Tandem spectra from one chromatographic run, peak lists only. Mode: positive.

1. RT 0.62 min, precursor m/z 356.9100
83.8755	0.01
90.9773	1.00
93.9203	0.01
220.9348	0.86
275.8500	0.02
288.9223	0.40
337.4116	0.01

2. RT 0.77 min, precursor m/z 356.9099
90.9773	1.00
220.9348	0.81
225.0872	0.01
288.9221	0.38
313.1125	0.02

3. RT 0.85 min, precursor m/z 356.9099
90.9773	1.00
121.9210	0.01
196.8334	0.02
220.9348	0.92
288.9223	0.41
312.8679	0.01
313.0936	0.02
313.1253	0.02

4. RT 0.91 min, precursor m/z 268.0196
90.9774	0.03
104.9930	0.01
117.0550	0.02
136.0620	0.03
152.0569	0.67
206.0192	0.02
207.9984	1.00
224.0300	0.01
226.0090	0.01
243.0489	0.01
244.0210	0.02
268.0192	0.14

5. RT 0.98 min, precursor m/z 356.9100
90.9773	1.00
127.1039	0.01
183.2041	0.02
220.9349	0.79
263.7820	0.01
288.9220	0.36
338.0284	0.02

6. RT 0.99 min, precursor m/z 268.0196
90.9772	0.02
104.9929	0.02
117.0549	0.02
136.0624	0.02
139.1236	0.01
152.0570	0.76
153.0408	0.01
206.0192	0.02
207.9984	1.00
244.0210	0.01
268.0199	0.16

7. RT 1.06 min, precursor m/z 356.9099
90.9773	1.00
107.9216	0.01
151.8089	0.01
201.8390	0.01
220.9348	0.93
246.9450	0.02
288.9223	0.40
313.0869	0.02

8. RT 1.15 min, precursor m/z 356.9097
90.9773	1.00
111.1119	0.01
220.9348	0.91
221.7634	0.01
288.9222	0.42
313.0515	0.03

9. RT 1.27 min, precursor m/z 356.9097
90.9773	1.00
158.9649	0.01
201.9001	0.01
220.9348	0.84
288.9225	0.37
313.0507	0.02

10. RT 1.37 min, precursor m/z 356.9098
77.9231	0.01
90.9772	1.00
167.7926	0.01
220.9346	0.87
238.9449	0.02
288.9219	0.37
296.9438	0.01
313.0365	0.02
313.0699	0.02

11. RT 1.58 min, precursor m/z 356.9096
85.0894	0.01
90.9773	1.00
108.0716	0.01
114.0555	0.01
191.2091	0.01
211.0754	0.01
220.9347	0.77
238.9469	0.01
288.9222	0.40
313.0357	0.02

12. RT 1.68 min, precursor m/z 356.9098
90.9773	1.00
114.0555	0.01
115.0401	0.01
141.8594	0.01
220.9348	0.84
261.1080	0.01
288.9221	0.38
313.0238	0.02
354.4289	0.01

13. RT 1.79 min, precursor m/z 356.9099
90.9772	1.00
220.9347	0.89
288.9221	0.45
312.9861	0.02
313.0177	0.02

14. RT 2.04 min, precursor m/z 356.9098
90.9772	1.00
131.0828	0.01
220.9346	0.83
225.0867	0.01
288.9220	0.40
288.9537	0.03
313.0099	0.02

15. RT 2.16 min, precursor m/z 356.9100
90.9773	1.00
104.0959	0.01
135.1175	0.01
174.8788	0.01
220.9348	0.80
288.9221	0.37
307.8037	0.01
313.0056	0.02

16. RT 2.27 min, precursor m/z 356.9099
90.9773	1.00
124.9098	0.01
162.0558	0.01
220.9348	0.82
288.9224	0.40
312.9720	0.02
313.0050	0.02

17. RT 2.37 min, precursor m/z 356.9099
90.9773	1.00
95.0860	0.01
96.0360	0.01
108.1083	0.01
111.9611	0.01
119.0204	0.01
158.9653	0.01
220.9347	0.84
244.1302	0.02
288.9221	0.44
289.1043	0.02

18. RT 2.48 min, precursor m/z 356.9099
81.0652	0.01
90.9772	1.00
109.8702	0.01
192.9782	0.01
220.9347	0.85
272.9624	0.01
288.9221	0.39
298.1564	0.01
312.9920	0.02

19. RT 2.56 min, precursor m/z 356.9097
90.9772	1.00
220.9347	0.83
222.2628	0.01
227.1178	0.01
288.9221	0.42
312.9724	0.02

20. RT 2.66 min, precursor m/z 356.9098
90.9772	1.00
104.0709	0.01
220.9348	0.88
287.8865	0.01
288.9221	0.40
312.9494	0.01

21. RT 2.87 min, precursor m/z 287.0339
111.1176	0.03
116.0710	0.02
121.0657	0.02
128.1071	0.03
142.0864	0.03
170.0821	0.02
192.0335	0.03
202.0179	0.03
208.0277	0.02
210.0437	0.07
220.0284	0.12
236.0233	0.05
238.0392	0.30
246.0074	0.04
246.0383	0.02
254.0349	0.02
256.0496	0.13
264.0182	1.00
270.0355	0.04
282.0288	0.93

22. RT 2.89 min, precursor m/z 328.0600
89.0599	0.01
133.0862	0.01
192.0336	0.01
210.0443	0.03
220.0287	0.04
236.0239	0.03
238.0390	0.14
246.0065	0.05
254.0343	0.01
256.0493	0.07
264.0182	0.90
282.0287	1.00
283.1763	0.02
287.0339	0.03
300.0384	0.03
305.0446	0.02

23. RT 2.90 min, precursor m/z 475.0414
116.0710	0.01
162.9400	0.01
206.0185	0.04
252.0245	0.30
268.0204	0.02
285.9997	0.15
304.0100	0.06
346.7265	0.01
429.0359	0.02
431.0554	0.01
432.2498	0.01
451.0906	0.01
475.0430	1.00

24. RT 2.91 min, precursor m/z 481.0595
252.0246	1.00
274.0059	0.03
292.0173	0.11
479.0654	0.01
481.0603	0.14

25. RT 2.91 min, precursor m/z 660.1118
220.0281	0.01
238.0383	0.08
246.0065	0.05
256.0503	0.03
264.0181	0.62
282.0287	0.59
300.0388	0.01
453.0608	1.00
471.0697	0.04

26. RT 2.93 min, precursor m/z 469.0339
162.0553	0.13
208.0058	0.11
219.9697	0.08
233.9852	0.12
236.0012	0.12
237.9793	0.09
247.9650	0.07
254.0111	0.06
264.0182	0.21
282.0289	0.16
351.0425	0.22
353.0584	0.30
377.0211	0.18
379.0368	0.56
381.0534	0.26
395.0336	0.17
397.0484	0.68
399.0640	0.42
423.0275	0.68
425.0434	0.24
451.0232	0.10
469.0334	1.00

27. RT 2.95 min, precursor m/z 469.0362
162.0547	0.09
208.0073	0.05
213.9794	0.05
233.9847	0.05
235.9998	0.07
237.9805	0.08
254.0120	0.08
264.0180	0.13
282.0290	0.20
319.8503	0.04
351.0422	0.14
353.0593	0.27
377.0213	0.13
379.0373	0.46
381.0538	0.20
395.0342	0.12
397.0479	0.56
399.0645	0.31
423.0272	0.60
425.0424	0.18
451.0235	0.06
469.0331	1.00

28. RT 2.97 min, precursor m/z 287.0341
103.1388	0.02
147.1677	0.02
180.0721	0.02
192.0341	0.03
210.0449	0.05
220.0283	0.11
236.0237	0.07
238.0384	0.25
238.0585	0.02
246.0093	0.05
246.0364	0.03
256.0488	0.12
264.0180	0.95
270.0368	0.05
282.0288	1.00
284.0323	0.02

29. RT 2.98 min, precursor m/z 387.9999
252.0244	1.00
274.0065	0.19
275.2903	0.01
289.9781	0.01
292.0168	0.40
312.9486	0.01
313.9998	0.02
320.0112	0.04
341.9943	0.13

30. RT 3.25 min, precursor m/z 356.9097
90.9773	1.00
158.9639	0.02
220.9347	0.87
268.1416	0.01
288.9223	0.40
312.9441	0.02
318.3261	0.01
347.4189	0.01

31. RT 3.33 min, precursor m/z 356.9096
90.0019	0.01
90.9773	1.00
116.0712	0.01
184.9523	0.01
220.9348	0.76
288.0756	0.01
288.9224	0.46
289.1140	0.02
323.8977	0.01
339.2024	0.02

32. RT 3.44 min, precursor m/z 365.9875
90.9772	0.08
108.0572	0.02
114.0556	0.03
135.9208	0.02
141.9517	0.02
174.9728	0.02
191.0849	0.13
231.8338	0.02
235.2337	0.02
236.0296	1.00
270.0049	0.04
298.0001	0.95
303.1384	0.04
316.0104	0.28
319.9818	0.04
329.3625	0.02
337.9926	0.50
365.9861	0.04

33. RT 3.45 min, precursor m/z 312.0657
202.0163	0.02
204.0336	0.04
220.0283	0.08
222.0439	0.15
230.0119	0.06
238.0389	0.03
240.0547	0.06
248.0232	1.00
266.0338	0.99
271.0389	0.04
284.0442	0.02
289.0497	0.02

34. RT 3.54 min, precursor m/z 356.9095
90.9772	1.00
116.0709	0.01
128.0165	0.01
156.0709	0.01
195.0183	0.01
196.1455	0.01
220.9347	0.93
288.9221	0.45
320.7203	0.01

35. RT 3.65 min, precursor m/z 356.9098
90.9773	1.00
220.9347	0.85
238.9457	0.02
288.9220	0.43
288.9537	0.03
312.9428	0.01
312.9759	0.01
333.7116	0.01

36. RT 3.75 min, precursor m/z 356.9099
90.9773	1.00
139.0635	0.01
220.9348	0.83
288.9223	0.34

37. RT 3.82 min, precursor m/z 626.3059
82.9358	0.02
201.0773	0.02
214.0846	0.04
225.8781	0.02
228.7784	0.02
270.1464	0.03
282.1468	0.02
283.0229	0.02
312.9577	0.03
429.7939	0.02
464.2519	0.28
476.2515	0.08
506.2632	1.00
590.2844	0.05
591.0023	0.02
618.7094	0.02
626.3066	0.55

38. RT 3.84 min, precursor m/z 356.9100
86.0592	0.01
90.9773	1.00
99.1051	0.01
124.0063	0.02
220.9348	0.87
288.9221	0.41
303.8122	0.01
312.9419	0.02

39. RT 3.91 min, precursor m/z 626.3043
84.9643	0.04
221.2740	0.05
228.7968	0.04
450.6635	0.05
464.2522	0.34
476.2522	0.69
492.2350	0.06
506.2632	1.00
575.9257	0.05
578.2829	0.10
608.2966	0.06
626.3044	0.95

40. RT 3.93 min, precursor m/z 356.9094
90.9772	1.00
130.9491	0.01
131.9214	0.01
133.8323	0.01
146.0597	0.01
192.0654	0.01
220.9347	0.87
288.9220	0.42
312.9379	0.02

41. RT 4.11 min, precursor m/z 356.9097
90.9772	1.00
110.8625	0.01
116.0708	0.02
123.8550	0.01
142.9394	0.02
209.1154	0.02
220.9347	0.90
288.9222	0.44

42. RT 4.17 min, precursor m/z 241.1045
79.9058	0.03
90.9768	0.03
91.9199	0.03
159.0652	0.05
165.0726	0.03
181.0472	0.16
181.1339	0.03
195.0988	0.05
199.9968	0.06
205.1227	0.04
241.1044	1.00

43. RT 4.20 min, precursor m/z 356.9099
90.9773	1.00
96.0449	0.01
111.9665	0.01
116.0710	0.03
120.0819	0.02
220.9347	0.83
258.0304	0.01
288.9223	0.37
289.1380	0.01
338.9852	0.01

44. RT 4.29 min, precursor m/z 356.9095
81.0706	0.01
90.9773	1.00
93.0162	0.01
116.0713	0.03
220.9346	0.87
232.7570	0.01
288.9222	0.38
308.7581	0.01
312.9483	0.01

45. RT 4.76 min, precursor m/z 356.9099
78.9721	0.01
89.0603	0.03
90.9772	1.00
133.0863	0.02
135.1164	0.01
164.9799	0.01
220.9347	0.81
244.8095	0.01
288.9222	0.37
312.9803	0.02

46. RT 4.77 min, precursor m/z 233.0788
107.0504	0.03
206.0527	0.02
212.0840	0.03
215.0895	0.17
233.0787	1.00

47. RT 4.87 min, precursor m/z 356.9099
89.0604	0.02
90.9773	1.00
99.9736	0.01
109.0497	0.02
131.9982	0.01
152.9276	0.01
203.0690	0.01
220.9348	0.86
255.9202	0.01
288.9224	0.42
288.9536	0.02
297.0769	0.05
312.9653	0.02

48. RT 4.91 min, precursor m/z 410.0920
184.0064	0.01
231.0346	0.04
237.0445	0.02
249.0434	0.18
267.0546	0.03
292.8459	0.01
293.2130	0.01
299.0966	0.06
307.0646	0.03
317.1071	0.06
325.0750	0.58
343.0858	0.58
351.0555	0.03
361.0965	0.02
369.0648	0.91
387.0755	1.00
410.0924	0.06

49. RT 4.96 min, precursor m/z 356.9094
90.9773	1.00
116.0710	0.01
135.1167	0.02
158.9636	0.02
168.1382	0.02
196.1345	0.02
197.1367	0.01
198.1134	0.02
220.9347	0.87
260.9072	0.01
288.9223	0.37

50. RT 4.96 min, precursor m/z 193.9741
98.0605	0.11
110.9387	0.06
111.9688	0.31
129.9795	0.10
130.0169	0.38
135.0441	0.48
141.9707	0.16
142.9782	0.15
145.0280	0.09
148.0760	0.08
152.9478	0.23
153.0412	1.00
156.9572	0.07
166.0855	0.09
170.9579	0.49
170.9734	0.47
176.0701	0.08
177.0534	0.10

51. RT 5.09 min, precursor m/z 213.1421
77.0056	0.01
84.9603	0.04
88.0765	0.01
88.9531	0.01
95.0164	0.01
102.9705	0.01
113.0171	0.01
121.1018	0.01
125.9866	0.02
129.0482	0.15
131.0273	0.04
135.1176	0.01
143.9964	0.02
145.0430	0.25
147.0225	0.03
179.0999	0.05
195.0965	0.01
195.1315	0.16
197.1107	0.09
213.1420	1.00

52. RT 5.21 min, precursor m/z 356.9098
78.9802	0.01
89.0604	0.02
90.9773	1.00
107.0864	0.02
149.1329	0.01
170.9238	0.01
220.9347	0.87
236.1924	0.01
283.7914	0.01
288.9221	0.42
295.8861	0.01
312.9801	0.02

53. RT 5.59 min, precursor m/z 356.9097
79.0042	0.01
89.9295	0.01
90.9773	1.00
95.0499	0.01
95.0864	0.01
100.9987	0.01
179.2269	0.01
220.9348	0.83
221.0447	0.01
288.9223	0.39
312.9991	0.02
324.8324	0.01

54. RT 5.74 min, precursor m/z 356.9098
89.0604	0.02
90.9773	1.00
95.0860	0.01
120.0814	0.02
158.9653	0.02
220.9348	0.84
221.0479	0.01
287.8865	0.01
288.9221	0.39
307.0947	0.02
312.9759	0.02
321.1110	0.01

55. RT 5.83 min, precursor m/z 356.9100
90.9773	1.00
158.9646	0.01
220.9348	0.88
238.9451	0.01
288.9222	0.48
288.9536	0.03
312.9434	0.01
312.9768	0.02

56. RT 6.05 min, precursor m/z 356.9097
81.0708	0.02
89.0602	0.02
90.9773	1.00
121.1009	0.01
133.0866	0.01
220.9347	0.83
238.9461	0.01
288.9219	0.40
313.0067	0.02
337.0041	0.01

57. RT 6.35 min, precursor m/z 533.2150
142.9388	1.00
413.2668	0.14
417.2400	0.02
482.2514	0.02
533.2162	0.28

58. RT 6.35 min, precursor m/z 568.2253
128.1467	0.03
271.0183	0.03
301.1871	0.03
352.9819	0.03
353.9997	0.03
393.2111	0.13
411.2207	0.59
429.2321	0.34
447.2416	0.35
452.2466	0.04
465.2516	0.09
491.1782	0.07
509.1877	0.13
527.1191	0.06
527.1992	1.00
545.2129	0.20

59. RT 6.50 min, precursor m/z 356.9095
89.0606	0.01
90.9773	1.00
107.0865	0.01
158.9641	0.02
183.0091	0.01
220.9347	0.76
288.9223	0.37
312.9921	0.02

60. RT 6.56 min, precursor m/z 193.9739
82.9338	0.02
92.0500	0.03
105.0704	0.02
110.0355	0.02
111.9687	0.08
120.0812	0.02
129.9794	0.02
130.0169	0.10
135.0442	0.11
141.9705	0.05
148.0275	0.02
148.0751	0.02
152.1072	1.00
152.9471	0.07
153.0412	0.24
154.0248	0.03
166.0862	0.02
170.9578	0.07
170.9732	0.07
176.1054	0.02
177.0542	0.02
180.1021	0.84

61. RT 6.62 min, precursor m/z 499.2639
90.9773	0.41
355.2643	0.01
417.2370	0.02
431.2772	0.55
435.2480	0.02
453.2593	1.00
494.2869	0.02

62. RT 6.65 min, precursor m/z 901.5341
79.0607	0.05
97.0092	0.04
175.9408	0.04
215.9846	0.05
267.2779	0.05
315.8523	0.05
390.7260	0.06
411.2218	0.15
417.2237	0.05
429.2310	0.31
447.2417	0.94
465.1955	0.04
465.2529	1.00
511.2566	0.12
855.5256	0.55
873.5259	0.05

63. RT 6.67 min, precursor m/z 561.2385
312.9937	0.06
431.2762	0.41
515.2289	1.00
533.2417	0.25

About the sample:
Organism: Mus musculus
Instrument: Q Exactive
Sample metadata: method: C18 reverse phase, positive ESI, Q Exactive; health: healthy; material: feces; extract: methanol-water (4:1)
Title: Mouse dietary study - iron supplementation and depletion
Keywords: Dietary study, iron, metals
